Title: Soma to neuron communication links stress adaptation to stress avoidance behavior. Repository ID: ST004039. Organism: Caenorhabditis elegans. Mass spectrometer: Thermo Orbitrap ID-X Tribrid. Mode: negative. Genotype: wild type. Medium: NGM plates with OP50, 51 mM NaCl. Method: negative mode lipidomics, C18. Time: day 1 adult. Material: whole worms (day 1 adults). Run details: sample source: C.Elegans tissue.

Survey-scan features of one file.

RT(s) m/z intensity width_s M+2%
367 519.2442 5.9e4 20 -
367 383.3162 5.8e4 6 -
367 529.2647 5.8e4 30 -
367 341.2693 5.5e4 24 -
367 253.1808 5.2e4 23 -
367 257.2119 5.1e4 64 -
367 549.2548 5.0e4 43 -
367 397.2953 4.7e4 9 -
368 815.4852 8.7e4 6 -
368 349.1863 5.1e4 128 -
370 818.5539 6.8e4 6 -
370 746.4972 5.0e4 14 -
371 517.2285 5.0e4 67 -
373 808.5121 4.0e5 14 17
373 773.4384 1.3e5 6 -
373 880.5698 9.3e4 14 -
373 555.3902 5.3e4 8 -
374 283.2510 4.0e5 8 -
374 463.3455 2.5e5 9 -
374 427.3422 2.2e5 11 -
374 459.2232 1.8e5 23 -
374 512.2441 1.8e5 8 -
374 449.2387 1.3e5 94 -
374 1082.7791 1.2e5 5 -
374 271.0823 1.2e5 11 -
374 381.2408 1.2e5 6 -
374 460.2242 1.1e5 9 -
374 505.2648 1.1e5 37 -
374 274.1376 1.1e5 34 -
374 772.5123 1.0e5 9 -
374 349.1499 9.0e4 125 -
374 466.4342 8.9e4 32 -
374 447.2599 7.9e4 8 -
374 388.2052 7.0e4 75 -
374 561.2911 7.0e4 24 -
374 434.2110 6.9e4 20 -
374 376.1690 6.4e4 21 -
374 289.0927 6.0e4 125 -
374 302.1688 5.3e4 23 -
376 589.5172 4.9e5 6 -
376 447.2697 4.6e5 9 -
376 580.3386 1.8e5 8 -
376 671.5203 1.8e5 6 -
376 473.2827 1.5e5 11 -
376 379.2518 1.5e5 6 -
376 259.0820 1.5e5 47 -
376 493.2285 1.4e5 14 -
376 261.0977 1.3e5 20 -
376 289.1655 1.2e5 8 -
376 413.2537 1.1e5 11 -
376 549.2913 1.0e5 20 -
376 311.1131 1.0e5 9 -
376 463.2543 1.0e5 26 -
376 683.4753 1.0e5 6 -
376 403.2696 9.0e4 27 -
376 481.2288 9.0e4 9 -
376 485.3479 7.9e4 15 -
376 409.3318 7.9e4 8 -
376 507.2802 7.5e4 27 -
376 441.2518 7.2e4 15 -
376 257.0663 7.0e4 17 -
376 448.2264 6.9e4 37 -
376 437.2388 6.8e4 11 -
376 325.2745 6.5e4 72 -
376 409.2954 6.3e4 87 -
376 719.4652 6.1e4 12 -
376 436.1818 6.1e4 14 -
376 357.1186 6.0e4 29 -
376 559.2754 6.0e4 160 -
376 396.1503 5.9e4 12 -
376 360.1740 5.8e4 187 -
376 545.2598 5.5e4 46 -
376 535.2392 5.4e4 14 -
376 453.3580 5.2e4 18 -
376 401.1445 5.1e4 17 -
376 459.1865 5.0e4 14 -
376 513.2699 4.6e4 15 -
377 283.2782 3.2e5 8 -
377 283.2479 2.4e5 9 -
377 882.5266 1.5e5 8 -
377 303.1082 1.3e5 52 -
377 495.4412 1.1e5 29 -
377 368.2416 1.0e5 8 -
377 374.1896 8.6e4 212 -
377 510.2187 8.4e4 11 -
377 521.2600 7.4e4 24 -
377 479.2493 7.4e4 20 -
377 487.2909 7.1e4 14 -
377 411.2019 6.9e4 23 -
377 357.2642 6.6e4 14 -
377 454.1925 6.4e4 15 -
377 288.2923 6.1e4 56 -
377 376.2053 5.9e4 15 -
377 605.3174 5.5e4 44 -
377 469.2436 4.7e4 41 -
379 391.2824 1.8e5 6 -
379 910.5799 1.4e5 6 -
379 784.4913 1.3e5 9 -
379 879.5002 1.1e5 6 -
379 332.1429 7.8e4 120 -
379 385.1499 7.1e4 106 -
379 297.0972 6.8e4 61 -
380 928.5305 7.7e4 6 -
384 796.5122 4.6e5 11 13
384 369.3369 3.3e5 11 -
384 815.4852 7.1e4 8 -
384 499.4363 7.1e4 6 -
384 337.2360 4.7e4 9 -
385 916.5306 1.4e5 8 -
387 799.4541 3.0e5 8 -
387 604.4611 1.3e5 6 -
388 491.3712 1.5e5 6 -
390 536.3716 2.7e5 8 -
390 429.2853 5.4e4 30 -
390 339.2172 5.4e4 18 -
390 411.2380 5.0e4 24 -
390 382.3403 4.8e4 12 -
390 427.2696 4.6e4 12 -
391 968.5527 7.7e4 18 -
391 717.4491 7.6e4 8 -
391 390.3121 7.0e4 62 -
391 467.3736 6.6e4 55 -
391 457.3166 5.3e4 20 -
391 281.1027 4.6e4 20 -
391 561.3276 4.5e4 33 -
393 872.5432 2.7e5 14 19
393 555.4625 1.8e5 8 -
393 325.3109 1.6e5 32 -
393 367.2849 8.5e4 111 -
393 323.1497 6.9e4 70 -
393 381.3005 4.9e4 12 -
393 300.1530 4.6e4 33 -
394 884.5899 1.3e5 11 -
394 569.4416 7.4e4 8 -
394 577.3224 6.2e4 64 -
394 563.3068 6.2e4 140 -
394 439.3787 5.8e4 58 -
394 455.3008 4.6e4 20 -
396 870.5277 4.0e5 11 -
396 587.4886 3.7e5 9 -
396 305.2483 6.0e4 23 -
396 519.3170 5.4e4 62 -
396 254.2203 5.1e4 17 -
397 884.6002 1.9e5 11 -
397 383.2798 1.4e5 55 -
397 327.2174 1.2e5 478 -
397 311.2953 1.1e5 18 -
397 499.3270 6.4e4 23 -
397 469.3530 6.1e4 87 -
397 483.3320 5.6e4 21 -
397 603.3380 5.0e4 52 -
397 331.2123 4.7e4 75 -
399 325.2018 9.9e4 50 -
399 399.2747 9.6e4 84 -
399 371.2434 8.6e4 285 -
399 401.2539 8.2e4 33 -
399 483.3685 6.3e4 73 -
399 946.5580 4.9e4 12 -
399 401.2902 4.5e4 18 -
400 791.4855 8.5e4 8 -
400 297.2069 8.3e4 186 -
400 441.3216 8.0e4 43 -
400 559.3120 7.6e4 21 -
400 573.3275 5.1e4 47 -
400 404.2002 4.8e4 50 -
400 587.3432 4.6e4 18 -
402 966.5457 3.3e5 12 -
402 620.4135 1.5e5 6 -
402 679.4332 1.5e5 6 -
402 397.2590 6.0e4 172 -
402 321.1915 5.0e4 35 -
402 545.3326 4.7e4 29 -
403 887.5180 8.6e4 11 -
405 844.5693 1.6e5 8 -
405 491.2128 5.3e4 81 -
405 405.2488 4.8e4 113 -
406 928.5675 4.8e4 8 -
409 784.5120 2.9e5 11 -
411 379.2827 1.1e5 8 -
411 773.5162 6.0e4 14 -
411 593.2816 6.0e4 9 -
411 543.2805 5.4e4 70 -
411 371.1341 5.0e4 128 -
411 416.0212 4.5e4 11 -
412 705.4491 3.2e5 9 -
412 743.4649 6.9e4 8 -
412 346.1584 6.4e4 128 -
412 313.0783 6.0e4 15 -
412 281.1028 4.7e4 46 -
414 445.3529 4.5e5 8 -
414 475.2542 1.8e5 647 -
414 954.5458 5.7e4 6 -
414 531.2441 5.3e4 50 -
414 577.2861 5.0e4 17 -
414 575.2702 4.8e4 15 -
415 772.5123 1.4e5 15 -
415 272.1219 7.2e4 135 -
415 431.2645 7.0e4 173 -
415 1024.5491 5.7e4 15 -
417 942.5457 4.0e5 23 -
